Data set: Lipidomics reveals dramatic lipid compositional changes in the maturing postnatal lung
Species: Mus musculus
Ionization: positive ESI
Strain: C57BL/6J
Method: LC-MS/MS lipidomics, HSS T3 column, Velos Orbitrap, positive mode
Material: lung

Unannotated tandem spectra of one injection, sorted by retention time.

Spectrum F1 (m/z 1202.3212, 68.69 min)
(248.903, 6) (264.960, 5) (266.960, 8) (280.965, 37) (324.936, 10) (327.010, 5) (340.930, 38) (354.991, 73) (369.045, 6) (429.013, 100) (503.054, 53) (577.134, 6) (1169.255, 7) (1185.295, 11)

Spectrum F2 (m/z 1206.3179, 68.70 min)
(281.068, 60) (282.051, 36) (283.043, 42) (340.900, 29) (355.016, 60) (356.042, 44) (357.049, 46) (429.092, 76) (430.045, 80) (431.106, 100) (432.074, 30) (503.155, 37) (505.125, 49) (506.061, 28)

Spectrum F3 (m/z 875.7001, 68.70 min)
(573.492, 2) (576.596, 2) (577.550, 2) (593.552, 5) (595.498, 38) (596.472, 3) (597.495, 10) (602.602, 2) (619.463, 9) (621.506, 25) (623.587, 2) (857.793, 2) (858.759, 11) (875.691, 100)

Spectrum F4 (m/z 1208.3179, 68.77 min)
(341.034, 51) (343.061, 81) (344.970, 48) (355.051, 45) (356.107, 43) (358.082, 59) (429.259, 44) (429.925, 66) (431.095, 93) (432.116, 71) (505.068, 100) (506.085, 64) (507.147, 75) (1191.027, 62)

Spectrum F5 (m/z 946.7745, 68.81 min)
(313.206, 5) (573.467, 8) (599.486, 38) (600.518, 7) (601.528, 14) (623.495, 7) (624.491, 7) (625.543, 30) (627.516, 8) (647.509, 12) (649.526, 29) (651.561, 17) (911.713, 7) (929.738, 100)

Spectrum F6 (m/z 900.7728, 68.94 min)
(599.520, 9) (600.522, 14) (601.528, 22) (602.537, 22) (603.527, 17) (604.539, 8) (605.522, 5) (619.467, 7) (621.478, 22) (623.512, 7) (865.755, 7) (882.807, 4) (883.751, 100)

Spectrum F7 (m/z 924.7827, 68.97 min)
(577.532, 10) (578.508, 9) (579.518, 6) (597.486, 8) (599.505, 5) (600.528, 8) (601.593, 8) (625.525, 7) (626.543, 16) (627.536, 21) (669.499, 5) (889.828, 6) (906.796, 4) (907.757, 100)

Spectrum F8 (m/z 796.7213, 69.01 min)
(495.425, 9) (496.518, 20) (497.444, 20) (521.485, 19) (522.469, 68) (523.473, 84) (524.464, 44) (525.484, 49) (549.509, 18) (550.514, 76) (551.484, 100) (578.491, 12) (579.515, 19) (779.711, 17)

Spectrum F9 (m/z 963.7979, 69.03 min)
(599.693, 9) (601.499, 49) (602.571, 67) (617.630, 36) (618.564, 63) (650.625, 9) (663.531, 11) (664.575, 33) (665.610, 9) (666.538, 23) (683.653, 8) (928.692, 47) (945.730, 46) (946.857, 100)

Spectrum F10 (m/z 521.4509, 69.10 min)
(123.054, 6) (135.071, 10) (149.097, 5) (183.150, 9) (209.114, 5) (211.137, 26) (219.196, 9) (237.152, 38) (239.262, 6) (265.205, 19) (285.204, 11) (293.195, 6) (447.443, 6) (521.448, 100)

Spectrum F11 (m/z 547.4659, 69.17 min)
(121.064, 8) (135.026, 14) (149.059, 9) (163.123, 9) (211.205, 23) (219.117, 12) (237.179, 41) (245.194, 14) (263.189, 39) (285.202, 22) (311.221, 14) (319.250, 70) (473.395, 17) (547.465, 100)

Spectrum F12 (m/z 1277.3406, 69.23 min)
(280.980, 42) (281.991, 16) (325.015, 14) (340.976, 42) (341.939, 15) (355.042, 100) (356.081, 35) (357.032, 32) (429.059, 73) (430.114, 43) (431.074, 28) (503.117, 55) (504.074, 27) (505.044, 27)

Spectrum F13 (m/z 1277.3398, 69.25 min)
(266.957, 18) (280.991, 47) (282.098, 11) (325.010, 17) (326.995, 10) (340.997, 26) (355.063, 97) (356.133, 61) (415.119, 9) (429.059, 100) (430.170, 52) (503.161, 48) (504.174, 22) (1244.244, 14)

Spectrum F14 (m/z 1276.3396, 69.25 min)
(265.065, 5) (267.021, 7) (281.023, 49) (324.962, 11) (326.900, 7) (340.957, 44) (354.974, 97) (369.103, 6) (415.049, 8) (428.999, 100) (503.074, 54) (577.059, 6) (1243.206, 11) (1259.238, 5)

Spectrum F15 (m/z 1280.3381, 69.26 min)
(281.037, 51) (282.151, 32) (283.057, 45) (341.006, 28) (355.092, 100) (355.965, 61) (356.988, 85) (429.075, 75) (430.041, 51) (431.066, 75) (431.993, 34) (503.016, 74) (504.107, 40) (505.066, 57)

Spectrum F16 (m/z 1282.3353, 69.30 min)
(281.044, 55) (282.049, 47) (283.059, 64) (355.033, 62) (356.028, 57) (357.050, 91) (358.091, 44) (429.060, 74) (430.090, 87) (431.135, 79) (432.104, 100) (505.064, 69) (506.239, 53) (507.076, 46)

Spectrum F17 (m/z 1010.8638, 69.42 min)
(255.177, 11) (518.693, 12) (575.449, 10) (589.418, 11) (714.552, 11) (822.694, 11) (829.069, 9) (881.687, 10) (936.796, 9) (951.091, 17) (967.055, 14) (978.754, 23) (992.821, 100) (1010.877, 28)

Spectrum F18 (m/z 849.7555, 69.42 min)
(548.510, 11) (549.496, 18) (550.493, 35) (551.516, 40) (552.524, 30) (574.530, 30) (575.509, 66) (576.529, 75) (577.535, 46) (578.529, 34) (603.529, 19) (604.533, 20) (814.815, 16) (832.734, 100)

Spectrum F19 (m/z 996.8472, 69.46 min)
(293.199, 3) (311.276, 4) (649.665, 2) (651.528, 100) (652.665, 6) (653.649, 2) (695.566, 15) (921.861, 2) (938.292, 2) (938.923, 3) (939.803, 3) (961.503, 2) (978.906, 7) (979.841, 23)

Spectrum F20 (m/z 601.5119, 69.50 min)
(163.140, 10) (245.189, 17) (247.205, 12) (263.208, 36) (265.241, 41) (319.232, 62) (320.316, 13) (321.271, 13) (337.259, 15) (339.257, 23) (509.484, 11) (527.488, 26) (545.496, 23) (601.519, 100)

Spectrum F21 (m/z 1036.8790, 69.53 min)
(564.414, 22) (611.438, 23) (643.753, 30) (709.574, 29) (756.813, 22) (771.818, 28) (772.813, 23) (851.713, 41) (899.873, 22) (917.250, 26) (963.335, 26) (976.924, 22) (1018.705, 100) (1020.025, 52)

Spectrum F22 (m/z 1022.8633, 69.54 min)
(601.628, 15) (645.714, 33) (677.604, 37) (680.669, 19) (691.487, 20) (905.797, 15) (929.958, 18) (945.741, 18) (947.826, 22) (962.857, 36) (986.877, 45) (987.887, 17) (1004.797, 100) (1006.112, 37)

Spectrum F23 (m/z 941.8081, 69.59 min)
(348.337, 25) (576.562, 45) (599.666, 36) (600.635, 24) (601.628, 23) (644.611, 28) (659.600, 25) (661.683, 41) (685.545, 31) (881.676, 69) (882.768, 73) (899.848, 26) (923.904, 82) (924.800, 100)

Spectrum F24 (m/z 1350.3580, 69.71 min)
(281.003, 28) (324.960, 22) (325.961, 7) (326.898, 10) (340.949, 47) (341.927, 16) (355.004, 100) (356.026, 39) (415.044, 12) (429.086, 100) (430.072, 55) (503.077, 54) (504.067, 27) (1317.984, 13)

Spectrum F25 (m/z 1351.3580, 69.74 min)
(281.002, 35) (326.951, 22) (341.086, 37) (342.063, 31) (355.075, 100) (356.094, 55) (357.047, 35) (429.167, 97) (430.116, 75) (431.165, 69) (432.084, 27) (503.148, 20) (505.145, 23) (1320.205, 47)

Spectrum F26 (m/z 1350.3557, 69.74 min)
(280.968, 19) (324.929, 20) (326.905, 9) (340.929, 32) (354.991, 81) (355.888, 2) (369.172, 6) (415.106, 7) (429.042, 100) (503.121, 42) (577.173, 5) (650.995, 3) (1111.214, 3) (1317.315, 8)

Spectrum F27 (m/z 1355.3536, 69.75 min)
(341.002, 48) (342.000, 35) (355.029, 83) (356.115, 71) (357.098, 84) (358.029, 53) (429.043, 80) (430.074, 100) (431.115, 96) (432.166, 43) (433.119, 35) (504.176, 38) (505.155, 53) (1322.349, 41)

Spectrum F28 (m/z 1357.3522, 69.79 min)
(281.051, 34) (355.022, 58) (356.094, 65) (356.971, 100) (358.131, 65) (359.079, 31) (430.120, 43) (431.094, 83) (432.135, 54) (433.098, 76) (505.065, 33) (506.164, 48) (507.046, 41) (1323.786, 32)

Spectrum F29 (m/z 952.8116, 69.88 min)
(601.541, 5) (602.534, 11) (603.556, 12) (604.546, 6) (605.559, 6) (606.630, 5) (607.625, 3) (651.662, 4) (652.570, 12) (653.549, 17) (654.569, 10) (655.567, 12) (917.778, 5) (935.756, 100)

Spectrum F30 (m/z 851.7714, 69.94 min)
(549.501, 8) (550.507, 37) (551.503, 74) (552.510, 59) (553.537, 12) (554.546, 9) (576.569, 43) (577.535, 87) (578.534, 100) (579.566, 61) (580.561, 56) (605.576, 16) (606.570, 14) (834.745, 38)
